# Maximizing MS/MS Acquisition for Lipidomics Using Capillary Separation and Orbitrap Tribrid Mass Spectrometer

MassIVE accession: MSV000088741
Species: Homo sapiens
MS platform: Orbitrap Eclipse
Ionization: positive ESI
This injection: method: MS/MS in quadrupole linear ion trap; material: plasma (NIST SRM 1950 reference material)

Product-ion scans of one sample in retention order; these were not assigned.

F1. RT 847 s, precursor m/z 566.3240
                  m/e    relative abundance
-------------------------------------------
              81.1011                    31
              86.0560                    86
             104.1391                   567
             104.9820                    32
             119.0770                    94
             133.1340                    38
             135.1110                    73
             184.0520                   675
             195.1310                    32
             361.3920                    32
             380.1041                    47
             383.3430                    52
             432.1860                    33
             436.1310                    47
             486.2711                    38
             505.9961                    35
             506.4040                    44
             507.1990                   208
             507.6500                    36
             513.4380                    42
             548.4260                   201
             566.3210                   999

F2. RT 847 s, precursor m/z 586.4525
                  m/e    relative abundance
-------------------------------------------
              71.0930                   345
              81.0840                   137
              83.0091                   291
              85.1010                   194
              87.0611                   152
              89.0441                   867
              96.9880                   169
             117.1430                   156
             119.1160                   481
             132.9471                   999
             135.0980                   138
             177.0500                   452
             195.2270                   161
             202.1061                   147
             216.0141                   185
             233.2121                   132
             286.8831                   187
             353.0860                   137
             386.2410                   157
             408.0730                   157
             515.2530                   157
             569.5320                   185

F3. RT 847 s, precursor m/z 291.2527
                  m/e    relative abundance
-------------------------------------------
              56.9790                   757
              71.0460                   438
              81.0070                   244
              85.0380                   999
              88.9990                   562
              95.0700                   323
             105.0551                   239
             107.0740                   223
             109.0541                   492
             113.0340                   267
             121.0220                   802
             123.1011                   690
             135.1521                   261
             146.9790                   258
             197.1280                   458
             199.1440                   404
             215.0741                   254
             217.1011                   224
             245.1240                   272
             249.2021                   462
             255.1631                   302
             273.2520                   861

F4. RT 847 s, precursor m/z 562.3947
                  m/e    relative abundance
-------------------------------------------
              87.0660                    57
              88.9930                   588
              98.9040                    70
             119.0920                   167
             121.0840                   153
             130.9230                    78
             133.0441                   999
             134.0800                   141
             147.0360                   132
             163.0620                    53
             164.9270                    98
             176.9700                   279
             191.1170                    57
             209.2061                    57
             219.1130                   159
             221.0431                    49
             245.2500                    54
             263.2740                   737
             307.1560                   161
             371.4250                    49
             447.3680                    79
             545.3011                   232

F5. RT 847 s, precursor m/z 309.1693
                  m/e    relative abundance
-------------------------------------------
              56.9521                   572
              58.9730                   895
              69.0210                    64
              81.0321                   100
              82.9921                   109
              85.0670                    97
              95.0920                    86
             109.0990                   101
             117.0570                    76
             121.0840                    62
             122.9700                   366
             127.0610                    54
             132.9940                    84
             137.1271                    65
             165.0140                    78
             179.0410                    93
             196.9570                    95
             206.9870                   151
             225.1711                    56
             249.1400                    67
             253.1371                   999
             291.1910                   155

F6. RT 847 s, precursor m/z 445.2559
                  m/e    relative abundance
-------------------------------------------
              57.0260                   103
              71.0420                   128
              72.9641                   252
              91.0980                   256
             121.1621                    45
             139.0410                   123
             140.1051                    70
             148.9841                   226
             167.0551                   189
             185.0361                   221
             186.0461                   145
             203.0620                   926
             204.1020                   517
             223.0761                    61
             225.0601                    90
             241.1180                    51
             324.9060                   115
             333.2050                    69
             341.0591                   214
             343.0410                    77
             359.0330                   999
             427.1700                    58

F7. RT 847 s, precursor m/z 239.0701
                  m/e    relative abundance
-------------------------------------------
              44.9221                    61
              54.9260                    32
              56.9920                   136
              69.0930                    53
              72.9990                    38
              81.0141                    62
              83.0500                    39
              85.0780                    39
              89.0770                    52
              91.0340                   350
              97.0500                    40
             105.0301                    79
             109.0530                    57
             119.0451                   999
             121.1471                    31
             123.0950                    78
             133.1360                    50
             137.0470                    50
             165.0831                    33
             183.0140                    31
             197.0641                    42
             221.1451                   164

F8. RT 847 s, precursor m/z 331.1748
                  m/e    relative abundance
-------------------------------------------
              56.9470                   101
              80.9300                   100
              83.0611                   105
              91.1141                   236
              92.0930                    92
              95.0170                   169
              97.1171                   159
              98.9960                   999
             108.0730                   488
             109.0501                    93
             110.8970                    98
             137.1570                   100
             148.9670                   212
             161.0340                   129
             174.9851                    85
             177.0560                    98
             229.1130                   168
             271.0840                   236
             275.1190                   262
             285.0221                    86
             303.2521                    85
             313.2520                   220

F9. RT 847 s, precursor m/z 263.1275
                  m/e    relative abundance
-------------------------------------------
              57.0020                   356
              66.9460                   213
              68.9611                   283
              81.0181                   337
              82.9190                   380
              85.0380                   187
              95.0980                   999
             109.0561                   421
             121.0721                   251
             123.0680                   566
             133.0571                   443
             135.0441                   338
             137.1220                   216
             147.1911                   184
             149.1521                   186
             161.1370                   229
             163.1060                   268
             175.0820                   232
             203.0890                   339
             207.0130                   213
             221.0410                   240
             245.2660                   312

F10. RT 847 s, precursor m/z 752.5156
                  m/e    relative abundance
-------------------------------------------
              86.9550                   292
              88.9400                   531
             120.9950                   215
             133.0880                   999
             143.1900                   121
             147.1451                   140
             149.0310                   166
             163.2040                   209
             164.9581                   119
             177.0330                   449
             184.2161                   105
             211.2060                   210
             233.1440                   482
             259.1351                   131
             277.2250                   779
             291.3210                    97
             373.3280                   157
             388.0600                   101
             567.4460                   100
             607.8961                   130
             628.1070                   102
             734.4620                   127

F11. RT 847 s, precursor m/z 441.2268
                  m/e    relative abundance
-------------------------------------------
              56.9640                    51
              71.0290                   121
              85.0541                    56
              88.9741                   158
              90.0110                    42
              99.0711                   999
             102.0390                    40
             119.0650                   734
             123.0360                    58
             133.1250                   151
             134.0550                    43
             152.9840                    45
             177.1670                    34
             181.0371                    44
             199.0570                    41
             283.1331                    33
             284.1470                    50
             315.1220                    40
             352.1451                   364
             367.2860                    28
             423.3091                    50
             424.2671                    51

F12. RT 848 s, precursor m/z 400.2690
                  m/e    relative abundance
-------------------------------------------
              54.9070                   294
              56.9810                   888
              71.0220                   276
              83.1001                   381
              85.0320                   747
              88.0201                   816
              99.0370                   452
             101.0300                   300
             111.0531                   279
             119.1101                   783
             120.1111                   428
             129.1210                   323
             133.0061                   403
             182.0741                   318
             199.0780                   999
             200.0551                   330
             221.0640                   424
             249.0740                   667
             267.1380                   599
             277.3050                   313
             347.2921                   428
             382.3910                   289

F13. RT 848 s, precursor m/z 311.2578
                  m/e    relative abundance
-------------------------------------------
              56.9641                   145
              69.0290                    86
              71.0500                    81
              73.0671                   197
              83.0780                    51
              91.1060                   186
              97.0971                    75
             101.0570                    63
             109.1190                    65
             121.1170                    48
             123.0250                    68
             195.1600                    52
             199.0081                    91
             221.0730                   880
             225.0220                   419
             226.9940                    69
             237.0160                    43
             239.0820                   999
             251.0600                    55
             255.1070                   350
             265.2570                    49
             293.2310                   164

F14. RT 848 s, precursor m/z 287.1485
                  m/e    relative abundance
-------------------------------------------
              54.9440                   190
              56.9470                   534
              69.0550                   566
              81.0290                   230
              82.9990                   284
              94.9791                   210
              99.0810                   653
             111.0770                   503
             117.0280                   222
             121.0660                   313
             125.1020                   276
             128.9541                   239
             147.0360                   216
             161.0570                   343
             161.9850                   286
             171.0611                   202
             175.0820                   321
             185.1610                   225
             213.1050                   291
             227.1920                   238
             259.1910                   195
             269.1460                   999

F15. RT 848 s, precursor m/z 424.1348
                  m/e    relative abundance
-------------------------------------------
              57.0630                   121
              71.1000                   132
              71.9480                    40
              87.9311                    46
              89.0150                   289
              99.0170                   999
             101.9560                    60
             113.0061                    40
             115.0631                    54
             123.0730                    94
             143.0390                   117
             157.1030                    49
             184.0550                    90
             200.0991                    63
             310.1611                    45
             350.1230                    52
             352.3930                    43
             364.2811                    48
             389.0760                    41
             406.0270                   106
             407.3680                    65
             408.9280                    54

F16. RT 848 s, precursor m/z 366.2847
                  m/e    relative abundance
-------------------------------------------
              56.9520                   999
              70.9950                   408
              85.0800                   813
              95.0620                   358
              97.0590                   207
             101.0670                   724
             114.9940                   210
             133.0411                   416
             137.9411                   409
             143.1100                   412
             148.9670                   606
             163.1721                   304
             199.1791                   348
             205.0090                   290
             221.1111                   223
             225.0470                   327
             292.3560                   346
             308.1931                   257
             310.0010                   222
             331.2761                   473
             348.1760                   596
             349.1730                   247

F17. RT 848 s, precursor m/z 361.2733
                  m/e    relative abundance
-------------------------------------------
              56.9840                   133
              69.0760                    46
              81.0870                    47
              95.0660                    60
             107.1000                    61
             109.0790                    98
             111.0730                    48
             119.0010                    81
             121.0791                    59
             129.0410                   999
             131.0341                    54
             133.0161                    45
             138.9651                    56
             147.0900                    57
             156.9570                   109
             185.0880                   634
             191.0870                    43
             203.1361                    47
             300.9310                    45
             301.2600                    63
             319.1710                    46
             343.2420                   102

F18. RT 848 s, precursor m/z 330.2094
                  m/e    relative abundance
-------------------------------------------
              57.0200                    65
              67.0071                    54
              68.9811                    72
              81.0650                    54
              83.1090                    57
              91.0701                   999
              95.0081                   103
              98.9880                   154
             111.0410                    59
             123.1250                   119
             137.0960                    66
             148.9810                   555
             187.0440                    56
             188.0591                   118
             201.0840                   220
             222.9780                   120
             239.0180                    68
             240.8280                    70
             241.1470                    93
             249.1310                    62
             277.0820                    90
             295.1951                    78

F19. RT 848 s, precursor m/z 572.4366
                  m/e    relative abundance
-------------------------------------------
              71.0240                   206
              72.9410                    73
              83.0690                    54
              85.0450                   271
              89.0180                   999
             117.1480                    52
             123.0681                    40
             130.0560                   141
             131.0080                    50
             133.1521                   897
             141.1581                    52
             175.0570                    42
             177.1051                   309
             184.1080                   138
             202.0070                    52
             229.1830                    90
             273.2100                    91
             293.0800                    68
             312.2140                   109
             383.1540                    44
             415.3300                   143
             555.3281                   100

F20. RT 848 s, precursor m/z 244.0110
                  m/e    relative abundance
-------------------------------------------
              54.9090                   633
              56.9800                   104
              57.9610                    70
              61.9551                    95
              73.0120                   225
              80.9820                    61
              83.0751                   999
              84.9890                   102
              96.9980                    49
             102.0390                    73
             102.9100                    73
             111.9060                    66
             121.0650                    49
             123.0900                    54
             129.9140                    56
             132.0180                    56
             157.9711                    65
             159.9790                   326
             188.0140                   121
             216.0080                   213
             226.1330                   150
             229.1530                    58

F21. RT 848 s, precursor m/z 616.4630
                  m/e    relative abundance
-------------------------------------------
              71.0551                   187
              82.9880                    62
              86.9380                    76
              89.0440                   999
             117.1160                    97
             132.9870                   811
             141.1351                    89
             176.9510                   228
             216.0130                    47
             221.0640                    77
             229.1030                    58
             273.3430                    81
             327.1690                    46
             337.3050                    65
             379.9710                    53
             453.1760                    73
             459.0890                   186
             459.5130                   155
             494.3190                    68
             563.1780                    68
             598.4240                    95
             599.5320                    72

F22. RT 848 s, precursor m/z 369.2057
                  m/e    relative abundance
-------------------------------------------
              56.9680                    30
              72.9990                    23
              85.0560                    30
              91.1071                    30
             119.0820                   999
             120.1230                   654
             133.0350                    21
             149.0421                   160
             150.0030                    95
             167.0211                   140
             167.9451                    74
             282.0591                    45
             299.0250                   104
             300.0480                   220
             328.0180                    89
             352.2770                    22

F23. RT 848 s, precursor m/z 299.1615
                  m/e    relative abundance
-------------------------------------------
              54.9260                   294
              56.9641                   780
              69.0490                   248
              70.9871                   206
              81.0760                   345
              83.0591                   348
              85.0080                   186
              97.0250                   365
             111.1310                   179
             123.0381                   309
             133.0780                   160
             147.0621                   183
             155.0721                   197
             159.1080                   158
             186.9570                   310
             197.0851                   251
             199.1120                   169
             211.0811                   457
             243.1410                   590
             253.2500                   999
             281.0771                   954
             282.8800                   397

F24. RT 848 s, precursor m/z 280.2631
                  m/e    relative abundance
-------------------------------------------
              56.9701                   206
              57.9040                    63
              95.0870                    23
             109.0420                    21
             119.1020                    23
             149.0181                   999
             149.9610                   980

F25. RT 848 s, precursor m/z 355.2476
                  m/e    relative abundance
-------------------------------------------
              55.0210                    80
              57.0020                   169
              71.0251                    51
              73.0421                   535
              80.9821                    73
              90.9751                   615
              95.1060                   103
              97.0880                    62
             108.9661                    58
             119.0350                   259
             123.0930                    78
             133.0820                    59
             148.9781                    68
             165.1080                    53
             199.0491                   133
             249.1070                    80
             267.1371                   128
             268.9880                   140
             281.0161                    54
             284.9781                   999
             298.9650                    65
             337.2191                   115

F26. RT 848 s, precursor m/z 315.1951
                  m/e    relative abundance
-------------------------------------------
              54.9920                   412
              56.9341                   382
              68.9810                   153
              71.0201                   239
              81.0650                   394
              91.0770                   961
              92.0920                   652
              93.1040                   290
              95.0960                   189
              97.0201                   278
             111.0061                   166
             121.1130                   459
             139.1100                   999
             149.0990                   710
             149.9110                   281
             150.9300                   231
             185.0391                   218
             187.0410                   670
             203.1460                   852
             225.0081                   226
             226.1260                   334
             297.1920                   248

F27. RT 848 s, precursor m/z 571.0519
                  m/e    relative abundance
-------------------------------------------
              86.0011                   115
             100.8800                   103
             123.1141                   122
             177.1220                    88
             184.0690                   999
             291.1010                    93
             301.0401                   142
             311.2770                   633
             316.9571                   226
             319.1220                   102
             349.4010                   105
             373.2470                   133
             391.1410                   148
             474.8470                   123
             490.7820                   105
             493.0600                   229
             494.7850                    93
             511.1250                   117
             535.2191                   143
             539.2540                   129
             554.3041                   163
             556.2831                   155

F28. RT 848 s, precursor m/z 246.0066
                  m/e    relative abundance
-------------------------------------------
              54.9400                   248
              69.0790                   574
              72.9110                   116
              81.0690                    94
              83.0220                   248
              84.9991                   116
              94.9710                   121
              96.9790                   168
              98.9940                   137
             101.0841                   168
             102.0961                    96
             111.0240                   198
             114.0420                   122
             115.0870                   999
             129.0661                   118
             159.8210                   105
             160.9891                   105
             161.9920                   453
             171.9040                   108
             190.0430                   112
             217.9490                   178
             228.0191                    92

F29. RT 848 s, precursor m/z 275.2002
                  m/e    relative abundance
-------------------------------------------
              56.9081                    29
              69.0190                    28
              71.0400                    26
              81.0720                    33
              85.1220                    22
             105.0311                   999
             106.9620                    27
             109.0970                    43
             123.0220                    30
             133.1560                    22
             135.1120                    33
             163.0010                    34
             173.1121                    20
             177.0071                    22
             197.0251                   500
             201.1191                    23
             205.0780                    24
             215.1490                    45
             218.9721                    22
             233.1070                    30
             257.2260                   101

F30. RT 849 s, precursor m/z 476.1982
                  m/e    relative abundance
-------------------------------------------
             102.1180                   396
             123.0630                   999
             167.0361                   434
             169.1360                   337
             201.9850                   855
             223.1720                   392
             224.0501                   378
             226.7910                   343
             227.1221                   333
             234.1731                   353
             239.1750                   373
             240.2580                   339
             241.0750                   557
             285.1790                   568
             298.0530                   689
             300.0291                   520
             301.0220                   417
             302.1031                   586
             334.7061                   659
             335.1380                   374
             371.9740                   385
             461.1870                   447

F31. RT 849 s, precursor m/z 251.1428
                  m/e    relative abundance
-------------------------------------------
              57.0191                   187
              59.0220                   999
              68.9760                    69
              81.0510                    66
              83.0120                    74
              95.0301                   125
              98.9690                   224
             105.0591                    70
             108.9921                    79
             119.0740                    62
             120.0560                    89
             121.0880                   110
             123.0470                    72
             132.9861                   145
             137.0531                    62
             148.9780                   301
             153.0240                    92
             177.0920                    57
             191.1360                   137
             195.1300                    75
             205.0891                    60
             233.1021                   207

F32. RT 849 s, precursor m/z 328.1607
                  m/e    relative abundance
-------------------------------------------
              56.8961                    95
              66.9600                    57
              71.0700                    98
              85.1191                    97
              91.0510                    97
              95.0560                    81
              98.9700                   219
             109.0811                    48
             111.1160                    67
             123.1310                    83
             152.9210                    56
             194.9601                    93
             202.1260                    92
             209.1520                    47
             221.1180                   789
             225.0030                   338
             228.1060                    85
             239.0050                   999
             255.1641                    77
             267.9731                    50
             272.1501                   113
             293.2990                    65

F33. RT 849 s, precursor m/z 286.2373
                  m/e    relative abundance
-------------------------------------------
              54.8921                   139
              56.9590                   512
              69.0140                   347
              71.0740                   266
              80.9771                   141
              83.0440                   205
              85.0380                   206
              86.1070                   131
              95.0650                   159
             108.9890                   200
             123.0240                   127
             127.0240                   111
             135.0430                   180
             136.9941                   140
             155.0400                   123
             200.9771                   504
             223.1560                   116
             251.1990                   204
             268.2860                   999
             269.1341                   139
             269.9050                   110
             286.2340                   569

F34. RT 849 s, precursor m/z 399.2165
                  m/e    relative abundance
-------------------------------------------
              54.9701                   241
              56.9331                   560
              59.0290                    78
              59.9991                    52
              71.0190                   128
              81.0220                    57
              83.1140                   308
              85.0220                   465
              85.9601                    93
              98.9270                    66
             101.1411                   391
             110.9980                   164
             119.0751                   541
             123.1510                   146
             129.0580                   134
             132.9451                    69
             142.9570                   162
             147.0121                    55
             199.0800                   999
             213.0520                   150
             243.1210                    54
             299.1300                   372

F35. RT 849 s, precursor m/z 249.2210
                  m/e    relative abundance
-------------------------------------------
              57.0740                   596
              81.0011                   225
              95.1251                   200
             105.0961                   126
             107.0680                   312
             109.0720                   361
             118.1011                   591
             121.0540                   247
             123.1370                   181
             133.0641                   538
             135.1280                   256
             137.0511                   295
             145.0700                   141
             147.0540                   269
             149.1210                   320
             160.0321                   144
             161.1280                   999
             189.1171                   252
             193.1160                   974
             203.0650                   131
             206.9830                   142
             231.0371                   169

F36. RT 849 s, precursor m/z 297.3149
                  m/e    relative abundance
-------------------------------------------
              56.9030                   531
              68.9451                   384
              71.0480                   277
              73.0741                   380
              81.0130                   397
              83.0920                   354
              91.0630                   313
              93.0130                   187
              97.0331                   283
             107.0761                   171
             109.0210                   300
             111.1430                   193
             121.0220                   175
             123.0870                   160
             133.0950                   995
             135.0550                   197
             224.9930                   354
             226.1430                   179
             227.0480                   999
             279.2880                   374
             281.0260                   455
             282.9420                   437

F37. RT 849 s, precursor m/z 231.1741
                  m/e    relative abundance
-------------------------------------------
              56.9571                   531
              69.0120                   286
              81.0141                   361
              82.9810                   247
              93.1061                   297
              95.0611                   361
             105.1180                   482
             106.9381                   466
             109.1041                   531
             119.0550                   376
             121.0560                   458
             123.0590                   311
             133.1690                   587
             135.1240                   292
             146.9260                   288
             149.0401                   263
             157.1600                   362
             161.0110                   743
             175.0430                   999
             185.1240                   434
             213.0890                   548
             216.0630                   253

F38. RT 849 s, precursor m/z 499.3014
                  m/e    relative abundance
-------------------------------------------
              57.9031                   101
              81.0780                   182
              84.0270                   201
              85.0360                    99
             102.0650                   160
             121.0020                   147
             123.1291                   756
             125.0000                   142
             133.1720                   159
             183.9981                    97
             195.1691                   548
             216.0691                   148
             285.2270                   224
             295.0820                   119
             298.1630                    95
             313.1761                   999
             342.0490                   107
             369.1790                    99
             392.1080                   103
             439.6660                   156
             453.3681                   136
             481.3250                   854

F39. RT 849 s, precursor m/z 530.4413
                  m/e    relative abundance
-------------------------------------------
              81.0380                   227
             101.9470                   192
             121.0440                   272
             169.1190                   999
             184.2110                   256
             202.1941                   298
             203.0450                   293
             241.2860                   500
             284.2151                   341
             301.1860                   351
             310.2580                   363
             312.0300                   292
             313.1750                   306
             334.9430                   217
             370.2760                   305
             377.1391                   205
             385.1421                   197
             412.4860                   486
             443.3730                   257
             458.8740                   215
             485.2700                   253
             513.2630                   587

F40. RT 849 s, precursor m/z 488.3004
                  m/e    relative abundance
-------------------------------------------
              69.0360                    63
              74.0151                   289
              81.0110                    46
              88.9330                    28
             120.0921                    41
             121.1111                    29
             125.0100                    35
             127.1390                   148
             133.0710                    66
             135.0510                   123
             197.9811                    38
             281.1481                    37
             315.1541                    27
             315.9841                    32
             327.1370                    69
             356.2500                    38
             389.3560                    43
             394.4460                    33
             415.2321                   129
             453.1360                    39
             470.2580                   131
             488.2971                   999

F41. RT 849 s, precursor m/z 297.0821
                  m/e    relative abundance
-------------------------------------------
              54.9300                   794
              56.9180                   926
              68.8930                   650
              72.9650                   409
              81.0580                   506
              88.0170                   353
              90.8920                   383
              95.0190                   489
              97.0120                   344
              99.1230                   659
             107.0150                   340
             109.0781                   366
             120.9540                   328
             134.0760                   416
             226.0870                   808
             227.0850                   798
             228.0430                   999
             237.8940                   325
             280.2170                   904
             282.0850                   680
             283.7810                   331
             284.0941                   879

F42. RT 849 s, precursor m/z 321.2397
                  m/e    relative abundance
-------------------------------------------
              68.9110                   391
              81.0600                   359
              83.1020                   277
              95.0740                   378
              98.9621                   999
             107.1080                   226
             109.1210                   710
             119.0490                   340
             121.0360                   439
             123.0600                   656
             133.1581                   291
             135.0500                   433
             137.0631                   267
             149.0020                   349
             151.0300                   207
             163.1020                   379
             235.2890                   251
             257.2500                   364
             261.0861                   286
             275.2210                   225
             285.2280                   229
             303.1891                   589

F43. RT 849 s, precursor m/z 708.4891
                  m/e    relative abundance
-------------------------------------------
              68.9700                    78
              86.9120                   325
              89.0860                   999
              92.9050                    72
             121.1050                   144
             123.0700                    77
             131.0470                   114
             133.0681                   895
             146.8500                   118
             147.1811                   117
             149.1651                    83
             165.0810                   363
             175.0600                   207
             177.0510                   245
             184.2150                   144
             233.0020                    73
             277.2600                   813
             303.1480                   138
             321.1910                    96
             673.4840                    75
             690.3200                   136
             691.8840                   130

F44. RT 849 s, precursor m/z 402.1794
                  m/e    relative abundance
-------------------------------------------
              71.0690                   203
              99.0270                   772
              99.9910                   325
             111.0950                   221
             125.0400                   250
             128.9570                   135
             149.0480                   340
             166.9770                   192
             171.1320                   226
             185.0441                   156
             221.0750                   343
             222.1310                   414
             225.0860                   561
             226.0400                   667
             239.0810                   444
             240.0620                   520
             291.1400                   468
             296.1151                   674
             299.0540                   159
             300.0181                   181
             301.1170                   206
             347.0821                   999

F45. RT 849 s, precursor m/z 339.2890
                  m/e    relative abundance
-------------------------------------------
              54.9530                   135
              56.9860                   388
              67.0520                   230
              69.0171                   333
              71.0470                   171
              81.0220                   296
              83.0351                   387
              85.0950                   506
              95.0400                   328
             109.1080                   524
             111.0321                   283
             113.0420                   156
             121.1320                   247
             123.0730                   220
             135.0980                   198
             137.1380                   188
             147.1051                   138
             191.1371                   167
             227.0110                   555
             229.0620                   141
             283.0811                   999
             321.1641                   496

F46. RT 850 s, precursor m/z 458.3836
                  m/e    relative abundance
-------------------------------------------
              74.0050                    61
              88.0580                    74
              89.0220                    75
             109.1390                   244
             119.0340                   738
             119.9681                    74
             120.9950                    64
             123.1120                    80
             127.1260                   999
             133.1171                   125
             139.1351                    67
             153.0490                    84
             163.0350                    71
             180.9541                   380
             185.2330                    73
             193.2260                   104
             199.1261                   200
             203.1550                   370
             387.2490                    92
             405.2511                   128
             440.2681                    90
             441.2111                    64

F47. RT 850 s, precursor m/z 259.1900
                  m/e    relative abundance
-------------------------------------------
              54.9740                   224
              56.9500                   462
              58.0321                   304
              68.9910                   245
              95.0571                   434
             101.0780                   371
             105.0521                   234
             111.0630                   491
             123.0170                   367
             129.0870                   769
             133.1451                   304
             145.0060                   240
             147.0240                   242
             149.0780                   362
             156.9890                   383
             173.0590                   999
             174.9661                   302
             185.1250                   318
             213.1530                   285
             217.0680                   253
             231.0850                   327
             241.0330                   472

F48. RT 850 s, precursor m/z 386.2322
                  m/e    relative abundance
-------------------------------------------
              84.9230                    63
              91.1171                    81
              95.0570                    53
             101.1180                    67
             119.0790                   999
             120.0420                   501
             135.0250                   122
             135.9670                    64
             149.0190                    97
             167.0500                   133
             223.2040                   132
             225.0450                   140
             225.9670                    90
             226.9880                   279
             239.0060                   120
             240.0120                    53
             240.9750                   135
             297.0600                    71
             299.0391                    84
             331.1211                   309
             369.3920                    55
             370.1790                    89

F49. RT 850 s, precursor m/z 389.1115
                  m/e    relative abundance
-------------------------------------------
              81.1050                   117
             102.0600                   195
             111.0470                   148
             121.0301                   158
             129.0320                   137
             142.9710                   206
             149.0470                   285
             184.0851                   215
             193.1351                   121
             202.1730                   412
             216.1350                   176
             223.0860                   999
             224.9880                   412
             227.0150                   130
             234.1690                   117
             281.0550                   192
             284.8090                   183
             287.0741                   128
             299.1190                   854
             334.7230                   121
             356.0960                   146
             371.3350                   157

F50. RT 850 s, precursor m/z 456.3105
                  m/e    relative abundance
-------------------------------------------
              56.9601                    40
              71.0390                    46
              85.0640                    51
              88.1141                   999
              89.0191                    57
             102.0520                    47
             119.0940                    66
             122.9781                    50
             131.1250                    21
             133.1051                    84
             137.1291                    33
             171.0761                    23
             211.1091                    26
             304.0130                    21
             306.9380                    36
             315.2140                    21
             371.2670                    22
             384.9620                    37
             385.3170                    27
             395.8880                    24
             403.3160                   141
             421.2450                    38

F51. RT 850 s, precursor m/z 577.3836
                  m/e    relative abundance
-------------------------------------------
              89.0430                   144
             104.1060                   858
             133.0670                   240
             165.1211                    56
             183.9951                   999
             209.0801                    52
             222.0520                   128
             238.1871                    52
             239.0610                   121
             240.9560                    63
             277.2761                   101
             278.3110                   117
             281.0370                    50
             299.1030                   261
             312.1610                   173
             354.0410                    83
             383.1450                    57
             411.0540                    57
             412.1841                   156
             559.3160                    78
             560.4960                    72
             577.3890                   723

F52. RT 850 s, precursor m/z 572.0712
                  m/e    relative abundance
-------------------------------------------
              68.8891                   125
              71.0021                   111
              85.0110                   190
              86.9380                    66
              89.1250                   565
              99.0521                    89
             108.9780                    68
             112.0751                   346
             118.9680                    64
             122.9960                    69
             130.0780                   999
             133.0531                   626
             158.9360                    89
             177.0570                   275
             183.9710                   431
             382.9791                    61
             415.2840                   190
             426.1420                    76
             478.2831                    79
             537.2240                   115
             554.2710                   101
             555.6640                    69

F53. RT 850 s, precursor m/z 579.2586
                  m/e    relative abundance
-------------------------------------------
             119.1290                   113
             120.1230                    52
             133.1201                   999
             135.9100                    78
             154.8891                    39
             184.8100                    40
             190.9211                    26
             243.2090                    49
             279.1421                    73
             285.3441                    31
             301.0821                   400
             312.1920                    27
             321.2560                    26
             385.2231                    31
             405.3141                    35
             411.0920                    61
             450.2881                    31
             485.2621                    27
             533.1951                    29
             543.2540                    36
             547.3370                    32
             561.2020                    42

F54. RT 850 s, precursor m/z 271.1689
                  m/e    relative abundance
-------------------------------------------
              55.0720                   551
              57.0181                   709
              66.9540                   288
              69.0591                   833
              71.0161                   392
              81.0380                   835
              83.1060                   746
              93.0890                   277
              95.0610                   999
              97.0410                   759
              99.0300                   303
             107.0790                   295
             109.0831                   633
             111.0860                   342
             121.0451                   431
             123.0640                   295
             135.0681                   282
             147.1920                   288
             163.1000                   312
             215.1590                   386
             229.0300                   320
             253.0130                   278

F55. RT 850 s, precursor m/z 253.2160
                  m/e    relative abundance
-------------------------------------------
              55.0171                   349
              56.9900                   999
              66.9831                   315
              69.0241                   525
              71.0040                   317
              81.0540                   538
              83.1080                   298
              85.0300                   206
              95.0601                   740
              97.0980                   311
              99.0511                   380
             109.1450                   556
             111.0790                   205
             123.0871                   411
             137.0290                   227
             141.0890                   303
             147.0440                   177
             155.0041                   194
             179.0350                   193
             193.1280                   172
             197.0970                   709
             235.2030                   191

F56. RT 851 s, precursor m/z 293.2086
                  m/e    relative abundance
-------------------------------------------
              57.0390                   320
             101.0610                    57
             102.0921                    46
             123.0820                   999
             123.9980                   489
             149.9840                    92
             151.1280                    51
             157.0350                    70
             161.1140                   556
             164.9991                   151
             171.0780                    84
             175.0700                   124
             179.1500                   111
             182.0930                    37
             193.1180                    39
             197.2230                    42
             198.0230                   181
             203.0850                   385
             219.1510                    40
             221.0560                   993
             238.0650                    67
             277.0800                    75

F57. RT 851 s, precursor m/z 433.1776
                  m/e    relative abundance
-------------------------------------------
              68.9271                    39
              70.9780                    25
              85.0950                    35
              91.0291                    25
              98.9891                   142
             107.0830                    30
             119.1151                   999
             120.0920                   368
             129.0291                    27
             133.0670                    28
             135.0121                   211
             136.0400                   122
             149.0000                    23
             209.0770                    38
             210.8360                    24

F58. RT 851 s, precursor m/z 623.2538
                  m/e    relative abundance
-------------------------------------------
             239.1060                    26
             337.1260                    27
             378.9481                    56
             435.1710                    23
             455.0380                    80
             511.0991                   431
             567.2610                   999

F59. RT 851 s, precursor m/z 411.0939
                  m/e    relative abundance
-------------------------------------------
              57.0370                   170
              83.0140                   181
              95.0430                   283
             110.9530                   269
             121.1140                   245
             133.0690                   859
             164.9461                   175
             197.1031                   390
             231.1000                   346
             241.0050                   617
             247.1470                   857
             273.2041                   208
             299.1040                   198
             309.2211                   204
             326.9410                   392
             327.3030                   214
             337.0510                   198
             351.2210                   320
             369.3011                   246
             375.2171                   474
             378.2431                   999
             393.2191                   750

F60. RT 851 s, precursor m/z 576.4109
                  m/e    relative abundance
-------------------------------------------
              86.9560                   114
              89.0500                   999
             102.1100                   153
             121.0321                   130
             133.0090                   988
             165.0901                   460
             177.0580                   281
             184.0911                   209
             202.0090                   159
             209.2090                   169
             221.1081                   151
             233.1621                   579
             259.2650                   240
             277.1320                   916
             321.1271                   213
             359.2880                   116
             384.9700                   109
             447.0400                   139
             447.5011                   187
             476.3721                   257
             526.3490                   146
             559.3790                   942

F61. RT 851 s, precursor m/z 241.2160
                  m/e    relative abundance
-------------------------------------------
              54.9660                   619
              57.0071                   999
              66.9880                   278
              69.0820                   718
              71.1000                   406
              80.9921                   410
              83.0360                   631
              85.1190                   430
              93.1171                   304
              94.9800                   591
              97.1180                   397
             111.0011                   223
             113.1151                   197
             121.1580                   360
             123.1321                   283
             149.0731                   228
             157.0090                   272
             171.1051                   284
             184.9721                   321
             195.1281                   187
             198.9910                   312
             223.0930                   584

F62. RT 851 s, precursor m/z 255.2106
                  m/e    relative abundance
-------------------------------------------
              55.0150                   210
              56.9901                   397
              69.0171                   291
              71.0281                   210
              81.0630                   212
              83.1031                   287
              85.0551                   138
              94.9840                   205
              97.1310                   218
             107.0920                   156
             109.0560                   191
             121.0780                   153
             123.0670                   202
             135.0680                   151
             149.0361                   137
             157.1181                   451
             172.9270                   130
             181.1250                   143
             195.0910                   330
             199.0161                   999
             213.1250                   218
             237.2030                   154

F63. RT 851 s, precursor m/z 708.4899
                  m/e    relative abundance
-------------------------------------------
              70.9940                   155
              86.9500                   224
              89.0210                   737
             119.0740                   169
             121.0631                   116
             132.9900                   999
             165.0400                   280
             175.1620                   120
             210.0421                   177
             233.1671                   281
             247.2220                   127
             255.0050                   167
             277.2401                   500
             277.9550                   468
             328.3810                   118
             437.0751                   219
             447.0401                   124
             627.5780                   121
             649.8680                   159
             672.0380                   140
             673.5110                   202
             691.3400                   119
